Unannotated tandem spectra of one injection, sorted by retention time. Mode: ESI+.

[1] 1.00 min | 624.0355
mass | I
:--- | :---
331.9515 | 2
351.9598 | 2
393.9708 | 6
413.9774 | 4
415.9721 | 3
455.9887 | 4
475.9968 | 3
477.9898 | 10
540.0052 | 17
558.0149 | 6
622.0283 | 100
624.0368 | 3

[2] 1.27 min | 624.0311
mass | I
:--- | :---
331.9572 | 2
351.9568 | 2
393.9695 | 5
413.9755 | 2
415.9713 | 3
455.9887 | 4
475.9918 | 5
477.9879 | 6
540.0062 | 15
541.0055 | 3
558.0182 | 5
622.0293 | 100
624.0351 | 4

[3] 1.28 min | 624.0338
mass | I
:--- | :---
289.9421 | 3
351.9593 | 2
393.9700 | 5
413.9766 | 4
415.9713 | 3
475.9908 | 5
477.9874 | 6
478.9899 | 2
540.0057 | 14
541.0096 | 3
558.0162 | 6
622.0292 | 100
624.0345 | 4

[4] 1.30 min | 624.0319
mass | I
:--- | :---
311.9488 | 2
331.9519 | 2
351.9565 | 2
393.9713 | 5
413.9782 | 2
415.9717 | 3
455.9890 | 4
475.9936 | 2
477.9891 | 6
540.0065 | 15
558.0161 | 5
559.0159 | 2
622.0279 | 100
624.0370 | 3

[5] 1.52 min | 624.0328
mass | I
:--- | :---
331.9528 | 3
351.9561 | 2
393.9698 | 5
413.9762 | 4
415.9682 | 3
455.9868 | 5
475.9944 | 4
477.9877 | 8
540.0050 | 19
541.0090 | 3
558.0176 | 7
559.0198 | 2
622.0285 | 100
624.0305 | 4

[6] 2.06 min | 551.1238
mass | I
:--- | :---
145.0288 | 6
163.0392 | 100
164.0414 | 8
187.0317 | 5
207.1351 | 5
213.0098 | 5
231.0135 | 4
273.0258 | 5
374.0796 | 5
387.0524 | 6
393.0491 | 6
405.0674 | 5
411.0587 | 17
429.0698 | 15

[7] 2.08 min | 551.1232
mass | I
:--- | :---
135.0435 | 9
145.0293 | 13
163.0390 | 100
164.0424 | 11
231.0157 | 6
255.0158 | 6
273.0244 | 5
323.0443 | 6
327.0376 | 4
374.0763 | 6
393.0474 | 11
411.0604 | 22
429.0685 | 13
430.0652 | 5

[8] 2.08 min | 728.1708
mass | I
:--- | :---
145.0299 | 4
163.0392 | 76
164.0435 | 8
197.0419 | 4
215.0496 | 6
359.0724 | 5
374.0739 | 8
377.0837 | 100
378.0886 | 16
393.0469 | 7
405.0727 | 5
411.0594 | 7
429.0695 | 8
585.1065 | 7

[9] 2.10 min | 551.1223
mass | I
:--- | :---
145.0277 | 8
163.0391 | 100
164.0442 | 11
207.1382 | 6
218.9985 | 7
249.0293 | 5
351.0334 | 4
361.0419 | 4
387.0635 | 7
393.0480 | 17
411.0559 | 21
429.0713 | 14
430.0682 | 5

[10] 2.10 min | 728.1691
mass | I
:--- | :---
135.0427 | 5
163.0397 | 83
164.0427 | 8
215.0483 | 5
355.1078 | 7
359.0753 | 5
374.0717 | 4
377.0842 | 100
378.0875 | 14
411.0617 | 7
423.0827 | 4
429.0692 | 7
567.0926 | 4
585.1132 | 8

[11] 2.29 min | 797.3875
mass | I
:--- | :---
185.0432 | 5
409.1119 | 10
409.1831 | 75
410.1107 | 4
410.1861 | 10
411.1979 | 100
412.2024 | 16
413.2045 | 6
447.1821 | 3

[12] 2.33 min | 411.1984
mass | I
:--- | :---
409.1841 | 59
411.1978 | 100

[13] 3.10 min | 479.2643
mass | I
:--- | :---
131.0863 | 5
133.0996 | 7
159.1183 | 13
173.1322 | 5
187.1478 | 11
299.2031 | 6
317.0648 | 100
318.0680 | 18
319.0717 | 7

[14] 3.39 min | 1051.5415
mass | I
:--- | :---
159.1123 | 2
201.0369 | 4
203.0521 | 7
339.1909 | 2
357.2021 | 24
358.2068 | 3
359.2193 | 13
360.2201 | 5
375.2140 | 3
391.1766 | 3
423.2362 | 3
537.2667 | 100
538.2703 | 33
539.2718 | 8

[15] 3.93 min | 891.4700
mass | I
:--- | :---
175.1475 | 9
201.0356 | 9
203.0523 | 11
395.2064 | 28
519.2564 | 9
521.2701 | 9
697.3119 | 8
699.3098 | 7
711.4098 | 22
712.4050 | 11
713.4209 | 47
714.4249 | 27
889.4562 | 25
891.4697 | 100

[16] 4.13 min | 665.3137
mass | I
:--- | :---
159.1198 | 5
185.0378 | 5
201.0390 | 5
207.0657 | 5
287.0526 | 9
323.1977 | 5
363.0901 | 100
364.0923 | 21
365.1049 | 51
365.1515 | 7
366.1085 | 9
367.1082 | 5
663.4102 | 8
665.3144 | 67

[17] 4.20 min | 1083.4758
mass | I
:--- | :---
440.1429 | 8
441.1469 | 9
487.2647 | 18
603.2050 | 45
604.2067 | 16
665.3132 | 8
666.3157 | 8
699.2222 | 22
700.2233 | 16
903.4179 | 21
904.4134 | 12
905.4232 | 62
906.4305 | 23
1083.4764 | 100

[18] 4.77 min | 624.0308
mass | I
:--- | :---
289.9408 | 3
291.9394 | 3
351.9551 | 3
393.9713 | 3
413.9751 | 3
415.9738 | 3
455.9881 | 5
475.9917 | 3
477.9906 | 6
540.0063 | 17
541.0039 | 2
558.0193 | 4
622.0297 | 100
624.0311 | 4

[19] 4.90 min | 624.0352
mass | I
:--- | :---
289.9423 | 4
290.9268 | 3
331.9533 | 3
354.9385 | 3
393.9696 | 8
413.9783 | 5
415.9732 | 3
455.9857 | 5
477.9882 | 6
540.0061 | 20
541.0087 | 3
558.0164 | 7
622.0284 | 100
624.0325 | 4

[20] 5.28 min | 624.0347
mass | I
:--- | :---
125.9916 | 2
274.9345 | 3
331.9513 | 4
353.9554 | 3
393.9687 | 5
413.9710 | 5
415.9719 | 3
455.9876 | 3
475.9938 | 6
477.9898 | 6
540.0066 | 14
541.0110 | 3
558.0177 | 4
622.0288 | 100

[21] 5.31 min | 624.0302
mass | I
:--- | :---
289.9417 | 3
331.9530 | 3
351.9647 | 3
353.9566 | 2
393.9731 | 3
455.9886 | 3
457.9794 | 3
475.9940 | 4
477.9857 | 9
540.0040 | 15
541.0146 | 2
558.0147 | 7
622.0301 | 100
624.0276 | 3

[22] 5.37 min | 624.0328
mass | I
:--- | :---
289.9425 | 4
331.9543 | 3
351.9609 | 3
393.9697 | 9
395.9644 | 3
415.9696 | 2
455.9842 | 6
475.9942 | 7
477.9879 | 13
540.0063 | 20
541.0123 | 4
558.0193 | 5
622.0288 | 100
624.0314 | 3

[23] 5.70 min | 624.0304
mass | I
:--- | :---
331.9520 | 3
351.9583 | 2
391.9803 | 2
393.9662 | 3
413.9804 | 3
455.9850 | 4
475.9959 | 3
477.9877 | 5
540.0064 | 14
558.0174 | 6
622.0288 | 100
624.0303 | 4

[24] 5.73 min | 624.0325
mass | I
:--- | :---
228.9735 | 3
331.9547 | 4
333.9534 | 3
393.9688 | 6
413.9794 | 3
455.9895 | 6
457.9845 | 3
475.9919 | 4
477.9891 | 6
540.0042 | 17
541.0073 | 4
558.0125 | 7
622.0287 | 100
624.0360 | 6

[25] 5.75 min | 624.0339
mass | I
:--- | :---
269.9333 | 4
287.9465 | 2
351.9586 | 3
393.9665 | 6
395.9704 | 3
413.9766 | 3
455.9827 | 4
475.9943 | 4
477.9873 | 5
540.0048 | 18
541.0071 | 3
558.0183 | 6
622.0293 | 100
624.0261 | 3

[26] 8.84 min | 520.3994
mass | I
:--- | :---
149.0941 | 9
188.1060 | 8
190.1219 | 16
191.1073 | 26
192.1093 | 6
209.1183 | 10
232.1321 | 11
233.1360 | 5
250.1439 | 100
251.1469 | 13
278.1380 | 29
296.1501 | 20
408.2737 | 16
520.3975 | 55

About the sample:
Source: Capsicum annuum
Mass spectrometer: maXis
Study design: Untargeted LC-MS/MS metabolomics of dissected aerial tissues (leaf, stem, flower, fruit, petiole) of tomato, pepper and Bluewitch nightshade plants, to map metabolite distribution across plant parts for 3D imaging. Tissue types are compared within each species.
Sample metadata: material: yellow leaf; method: maXis QTOF, C18, positive mode
Title: 3D Nightshade MaXis
